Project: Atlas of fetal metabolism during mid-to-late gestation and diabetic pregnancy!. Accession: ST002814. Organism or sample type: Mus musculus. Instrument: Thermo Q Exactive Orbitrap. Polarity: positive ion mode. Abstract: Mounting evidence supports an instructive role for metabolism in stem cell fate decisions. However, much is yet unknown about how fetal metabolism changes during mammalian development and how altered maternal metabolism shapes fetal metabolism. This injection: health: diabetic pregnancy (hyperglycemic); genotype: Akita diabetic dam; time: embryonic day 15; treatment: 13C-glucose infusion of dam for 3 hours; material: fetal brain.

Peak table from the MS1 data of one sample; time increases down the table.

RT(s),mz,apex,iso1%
940,300.194,5.8e3,-
940,213.123,4.7e3,-
940,157.080,4.4e3,-
940,128.082,3.9e3,-
943,316.990,5.8e3,-
943,394.967,4.7e3,-
947,453.901,7.8e3,-
947,214.180,5.9e3,-
947,171.993,5.5e3,-
947,165.070,5.2e3,-
947,171.053,4.9e3,-
947,232.117,4.9e3,-
947,200.201,4.8e3,-
947,113.060,4.8e3,-
947,170.092,4.2e3,-
947,354.284,4.2e3,-
947,286.201,4.1e3,-
947,414.876,3.6e3,-
950,370.981,1.9e4,-
950,454.868,7.2e3,-
953,212.051,1.3e4,-
953,311.944,1.0e4,-
953,289.933,4.3e3,-
953,161.092,3.8e3,-
953,168.043,3.5e3,-
957,198.016,4.3e3,-
957,288.252,3.7e3,-
961,268.190,5.3e3,-
961,347.965,5.2e3,-
961,220.177,5.2e3,-
961,156.138,4.1e3,-
961,377.925,3.7e3,-
961,213.132,3.7e3,-
961,371.980,3.6e3,-
964,297.959,3.8e4,-
964,275.977,7.7e3,-
964,379.899,4.9e3,-
964,335.944,4.6e3,-
964,331.001,4.3e3,-
964,216.159,4.3e3,-
